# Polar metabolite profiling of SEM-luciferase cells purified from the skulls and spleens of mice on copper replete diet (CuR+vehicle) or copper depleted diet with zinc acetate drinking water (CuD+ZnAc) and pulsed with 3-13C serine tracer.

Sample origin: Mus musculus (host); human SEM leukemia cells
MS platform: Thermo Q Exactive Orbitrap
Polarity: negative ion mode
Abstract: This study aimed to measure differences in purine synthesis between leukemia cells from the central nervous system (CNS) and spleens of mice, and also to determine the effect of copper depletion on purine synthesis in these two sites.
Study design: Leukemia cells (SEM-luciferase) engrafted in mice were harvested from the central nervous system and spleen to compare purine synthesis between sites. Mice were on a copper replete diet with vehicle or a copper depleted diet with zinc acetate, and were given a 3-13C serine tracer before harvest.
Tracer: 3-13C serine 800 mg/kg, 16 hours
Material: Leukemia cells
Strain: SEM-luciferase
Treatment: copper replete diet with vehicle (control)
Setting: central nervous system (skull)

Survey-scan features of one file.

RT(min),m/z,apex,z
7.84,333.048,4.7e5,-
7.86,353.055,3.6e6,1
7.86,563.951,3.0e6,1
7.86,339.059,2.8e6,1
7.86,232.984,2.6e6,-
7.86,151.004,2.2e6,-
7.86,402.015,1.5e6,1
7.86,291.969,1.2e6,-
7.86,234.981,1.1e6,-
7.86,506.097,6.4e5,-
7.86,166.999,6.3e5,-
7.86,221.082,5.9e5,-
7.86,249.062,5.9e5,-
7.86,123.009,5.7e5,-
7.86,185.987,3.9e5,-
7.86,356.059,3.6e5,-
7.86,495.082,3.4e5,-
7.86,226.049,3.2e5,-
7.86,254.079,3.2e5,-
7.86,102.056,3.0e5,-
7.86,229.959,2.9e5,-
7.88,249.026,3.6e6,1
7.88,212.003,3.4e6,1
7.88,138.015,1.1e6,-
7.88,137.007,1.1e6,-
7.88,197.022,1.0e6,-
7.88,448.021,8.9e5,-
7.88,112.012,5.3e5,-
7.88,394.993,4.4e5,-
7.88,193.036,4.4e5,-
7.88,277.975,3.9e5,-
7.88,198.005,3.6e5,-
7.88,139.023,3.4e5,-
7.88,260.993,3.1e5,-
7.88,335.017,2.8e5,-
7.88,384.990,2.8e5,-
7.88,369.029,2.7e5,-
7.88,156.002,2.5e5,-
7.91,304.062,1.4e6,-
7.91,256.096,1.1e6,-
7.91,281.471,1.1e6,2
7.91,92.048,6.6e5,-
7.91,335.080,4.6e5,-
7.91,441.090,4.1e5,-
7.91,210.034,3.6e5,-
7.91,275.014,3.4e5,-
7.91,126.020,3.2e5,-
7.91,439.091,3.1e5,-
7.91,144.031,3.1e5,-
7.93,432.026,2.7e6,1
7.93,121.012,1.4e6,-
7.93,165.002,1.2e6,-
7.93,295.886,9.0e5,-
7.93,136.041,7.9e5,-
7.93,179.057,6.2e5,-
7.93,229.987,6.2e5,-
7.93,663.154,5.6e5,-
7.93,110.025,5.6e5,-
7.93,167.005,4.9e5,-
7.93,137.036,4.4e5,-
7.93,85.005,4.2e5,-
7.93,313.165,3.5e5,-
7.93,140.036,3.0e5,-
7.93,136.994,2.8e5,-
7.93,142.981,2.2e5,-
7.95,374.115,2.2e6,-
7.95,383.987,1.5e6,-
7.95,166.055,1.1e6,-
7.95,678.140,9.0e5,-
7.95,297.884,6.2e5,-
7.95,100.986,5.5e5,-
7.95,199.991,5.3e5,-
7.95,419.065,5.0e5,-
7.95,216.015,4.6e5,-
7.95,183.013,4.2e5,-
7.95,404.016,4.2e5,-
7.95,112.052,3.6e5,-
7.95,125.901,3.5e5,-
7.95,226.182,3.2e5,-
7.95,337.332,3.1e5,-
7.95,98.025,3.1e5,-
7.95,142.051,2.6e5,-
7.95,307.068,2.3e5,-
7.97,435.080,3.0e6,1
7.97,303.466,2.2e6,2
7.97,138.020,1.7e6,-
7.97,283.265,1.6e6,-
7.97,116.036,4.8e5,-
7.97,320.966,4.8e5,-
7.97,368.039,4.5e5,-
7.97,130.999,4.0e5,-
7.97,187.098,3.5e5,-
7.97,152.981,3.4e5,-
7.97,274.972,3.3e5,-
7.97,142.015,3.2e5,-
7.97,219.015,2.6e5,-
7.99,203.020,2.1e6,-
7.99,135.946,9.8e5,-
7.99,122.991,9.7e5,-
7.99,538.084,9.7e5,-
7.99,461.076,8.8e5,-
7.99,449.076,5.0e5,-
7.99,194.992,5.0e5,-
7.99,693.124,4.4e5,-
7.99,286.920,4.0e5,-
7.99,74.025,4.0e5,-
7.99,521.081,3.9e5,-
7.99,109.041,3.5e5,-
8.01,146.046,2.2e6,-
8.01,138.986,1.6e6,-
8.01,134.048,1.3e6,-
8.01,165.020,1.1e6,-
8.01,313.054,1.1e6,-
8.01,335.063,1.0e6,-
8.01,331.051,9.6e5,-
8.01,445.045,7.1e5,-
8.01,205.036,6.6e5,-
8.01,242.177,6.2e5,-
8.01,375.119,5.9e5,-
8.01,156.023,5.3e5,-
8.01,145.051,4.8e5,-
8.01,343.043,3.3e5,-
8.01,395.084,3.1e5,-
8.03,662.106,2.7e6,-
8.03,80.965,1.8e6,-
8.03,259.985,1.6e6,-
8.03,110.991,1.5e6,-
8.03,429.049,1.4e6,-
8.03,544.071,1.2e6,-
8.03,372.032,6.9e5,-
8.03,125.006,5.9e5,-
8.03,152.036,5.1e5,-
8.03,86.025,3.5e5,-
8.05,255.234,2.5e6,-
8.05,421.064,1.2e6,-
8.05,389.035,1.2e6,-
8.05,102.020,8.8e5,-
8.05,493.054,7.6e5,-
8.05,76.970,6.1e5,-
8.05,157.124,5.9e5,-
8.07,393.050,2.1e6,-
8.07,218.031,1.6e6,-
8.07,229.977,9.4e5,-
8.07,127.052,8.1e5,-
8.07,349.043,7.2e5,-
8.09,607.940,2.8e6,-
8.09,540.054,1.7e6,-
8.09,125.007,1.6e6,-
8.10,570.999,2.2e6,-
8.10,365.038,1.8e6,-
8.12,391.034,3.4e6,-
8.12,175.052,3.2e6,-
8.12,406.010,1.8e6,-
8.14,550.069,1.9e6,-
8.14,251.019,1.6e6,-
8.16,787.121,2.2e6,-
8.16,79.957,1.6e6,-
8.16,88.012,1.5e6,-
8.18,125.007,2.2e6,-
8.20,131.035,2.6e6,-
8.20,126.012,1.5e6,-
8.22,212.999,2.7e6,-
8.22,91.717,2.1e6,-
8.28,73.030,2.4e6,-
8.31,91.717,2.1e6,-
8.35,375.004,2.6e6,-
8.37,117.008,2.2e6,-
8.41,86.001,3.7e6,-
8.41,487.202,3.0e6,-
8.43,253.003,3.2e6,-
8.49,501.217,2.9e6,-
8.49,515.233,1.7e6,-
8.51,254.992,2.1e6,-
8.51,324.095,1.4e6,-
8.54,389.014,3.7e6,-
8.54,212.999,2.0e6,-
8.54,350.050,1.1e6,-
8.56,454.158,2.9e6,-
8.58,334.077,1.9e6,-
8.58,258.986,1.3e6,-
8.60,323.063,3.0e6,-
8.60,723.174,2.9e6,-
8.60,247.047,2.1e6,-
8.62,344.007,2.8e6,-
8.62,652.119,1.9e6,-
8.62,146.093,1.1e6,-
8.64,152.060,3.2e6,-
8.64,146.040,2.8e6,-
8.64,146.051,2.3e6,-
8.64,687.103,2.2e6,1
8.64,98.967,1.9e6,-
8.64,147.043,1.8e6,-
8.64,825.132,1.2e6,-
8.66,321.047,2.7e6,-
8.66,848.190,2.6e6,1
8.66,253.032,2.3e6,-
8.66,950.203,1.7e6,-
8.66,819.127,1.3e6,-
8.66,391.089,1.2e6,-
8.66,644.095,1.2e6,-
8.66,812.177,1.2e6,-
8.66,614.103,1.1e6,-
8.66,438.069,1.1e6,-
8.66,547.139,9.4e5,-
8.66,306.009,6.7e5,-
8.68,71.014,3.2e6,-
8.68,268.056,3.2e6,-
8.68,228.024,2.4e6,-
8.68,212.066,2.4e6,-
8.68,951.205,1.9e6,1
8.68,409.100,1.7e6,-
8.68,774.171,1.5e6,-
8.68,461.076,1.4e6,-
8.68,322.079,9.7e5,-
8.68,861.205,8.7e5,-
8.68,646.138,7.8e5,-
8.68,145.062,7.7e5,-
8.68,311.015,7.6e5,-
8.70,393.050,2.7e6,-
8.70,256.056,2.5e6,-
8.70,636.141,1.5e6,-
8.70,171.500,1.5e6,-
8.70,353.010,1.4e6,-
8.70,941.178,1.2e6,1
8.70,189.004,6.2e5,-
8.70,201.013,5.6e5,-
8.72,305.053,3.1e6,-
8.72,643.094,2.5e6,-
8.72,358.092,2.4e6,-
8.72,505.145,1.5e6,-
8.72,262.019,1.4e6,-
8.72,297.154,1.3e6,-
8.72,386.067,1.2e6,-
8.72,161.010,1.2e6,-
8.72,366.069,6.3e5,-
8.73,168.028,3.3e6,-
8.73,104.036,2.5e6,-
8.73,335.036,2.1e6,-
8.73,315.082,1.9e6,-
8.73,645.135,1.5e6,-
8.73,704.145,1.2e6,-
8.73,201.022,1.2e6,-
8.73,245.031,1.1e6,-
8.73,810.183,9.8e5,-
8.73,108.043,9.4e5,-
8.73,482.089,9.4e5,-
8.73,225.065,7.7e5,-
8.73,171.030,7.6e5,-
8.73,426.940,7.5e5,-
8.73,216.016,6.2e5,-
8.73,175.004,5.9e5,-
8.73,259.047,5.0e5,-
8.73,513.066,4.0e5,-
8.75,169.992,3.5e6,-
8.75,125.025,8.4e5,-
8.75,242.177,8.3e5,-
8.75,451.091,7.1e5,-
8.75,187.025,6.6e5,-
8.75,573.149,6.2e5,-
8.77,139.023,1.1e6,-
8.77,535.028,1.0e6,-
8.77,278.999,9.3e5,-
8.77,123.902,8.1e5,-
8.77,157.124,7.1e5,-
8.77,168.984,6.1e5,-
8.79,329.113,2.7e6,-
8.79,152.989,2.3e6,-
8.79,528.110,1.9e6,1
8.79,78.959,1.3e6,-
8.79,218.036,1.1e6,-
8.79,122.986,9.9e5,-
8.79,398.004,9.9e5,-
8.79,205.160,7.9e5,-
8.79,397.116,6.9e5,-
8.79,245.063,5.9e5,-
8.79,412.064,5.7e5,-
8.79,402.050,5.4e5,-
8.79,280.037,4.7e5,-
8.79,319.049,4.6e5,-
8.81,326.189,1.2e6,-
8.81,289.030,6.8e5,-
8.81,337.043,6.6e5,-
8.81,136.041,6.6e5,-
8.81,385.127,5.3e5,-
8.83,283.265,1.8e6,-
8.83,301.066,8.5e5,-
8.83,221.083,5.8e5,-
8.83,333.078,5.0e5,-
8.83,269.213,4.6e5,-
8.83,242.080,4.6e5,-
8.83,220.033,4.5e5,-
8.83,154.063,4.5e5,-
8.83,265.149,4.2e5,-
8.83,408.048,2.9e5,-
8.85,168.043,2.9e6,-
8.85,229.960,1.1e6,-
8.85,488.150,1.1e6,1
8.85,152.012,9.4e5,-
8.85,197.996,9.0e5,-
8.85,315.097,6.9e5,-
8.85,226.997,6.2e5,-
8.85,130.015,4.2e5,-
8.85,216.053,3.4e5,-
8.85,167.035,3.0e5,-
8.87,401.017,1.1e6,-
8.87,357.156,9.1e5,-
8.87,142.051,8.7e5,-
8.87,353.055,7.6e5,-
8.87,181.015,5.0e5,-
8.87,199.025,5.0e5,-
8.87,116.072,4.8e5,-
8.87,343.093,4.3e5,-
8.87,261.074,3.9e5,-
8.89,88.041,2.1e6,-
8.89,330.045,1.8e6,-
8.89,272.055,1.8e6,-
8.89,154.012,1.5e6,-
8.89,197.980,1.3e6,-
8.89,159.030,1.1e6,-
8.89,185.970,1.1e6,-
8.89,491.130,8.4e5,-
8.89,862.158,6.4e5,-
8.89,118.051,6.2e5,-
8.89,284.268,5.4e5,-
8.89,166.055,5.1e5,-
8.89,287.050,4.7e5,-
8.89,144.031,4.4e5,-
8.89,460.080,3.9e5,-
8.89,281.249,3.9e5,-
8.89,143.108,3.5e5,-
8.89,394.065,3.5e5,-
8.89,294.180,2.5e5,-
8.89,260.993,2.2e5,-
8.91,817.121,1.1e6,1
8.91,335.063,6.5e5,-
8.91,381.982,4.5e5,-
8.91,308.063,4.1e5,-
8.91,477.070,3.9e5,-
8.91,835.139,3.7e5,-
8.91,321.084,3.4e5,-
8.93,686.126,3.5e6,1
8.93,154.994,5.0e5,-
8.93,219.015,4.1e5,-
8.93,225.041,3.9e5,-
8.93,100.004,3.1e5,-
8.93,143.035,2.8e5,-
8.93,718.114,2.8e5,-
8.94,142.981,1.3e6,-
8.94,197.978,1.2e6,-
8.94,161.046,1.2e6,-
8.94,169.015,8.8e5,-
8.94,114.020,7.7e5,-
8.94,252.022,6.3e5,-
8.94,228.052,4.6e5,-
8.94,144.997,3.2e5,-
8.96,227.962,2.2e6,-
8.96,165.020,1.4e6,-
8.96,153.991,1.1e6,-
8.96,154.004,1.0e6,-
8.96,154.003,8.4e5,-
8.96,196.071,8.1e5,-
8.96,226.084,7.7e5,-
8.96,397.966,5.8e5,-
8.96,342.001,5.4e5,-
8.96,431.078,5.3e5,-
8.96,179.046,4.4e5,-
8.96,306.051,3.9e5,-
8.96,153.946,2.9e5,-
8.96,125.766,2.8e5,-
8.96,154.049,2.6e5,-
8.96,489.070,2.6e5,-
8.96,237.125,2.1e5,-
8.98,525.038,3.7e6,1
8.98,197.057,1.0e6,-
8.98,205.036,9.0e5,-
8.98,286.051,4.8e5,-
8.98,260.072,4.3e5,-
8.98,339.961,4.3e5,-
8.98,135.971,2.7e5,-
9.00,315.042,1.6e6,-
9.00,166.023,6.6e5,-
9.00,333.020,3.2e5,-
9.02,183.971,1.2e6,-
9.02,259.985,1.1e6,-
9.02,226.019,1.1e6,-
9.02,136.041,8.7e5,-
9.02,453.090,8.4e5,-
9.02,857.065,5.8e5,-
9.02,541.011,4.4e5,-
9.02,276.988,4.0e5,-
9.02,203.050,4.0e5,-
9.02,84.009,3.8e5,-
9.02,115.040,3.7e5,-
9.02,475.068,3.4e5,-
9.02,164.036,3.2e5,-
9.02,153.067,3.1e5,-
9.02,94.983,3.0e5,-
9.02,205.529,2.9e5,-
9.04,176.497,9.4e5,-
9.04,336.328,9.2e5,-
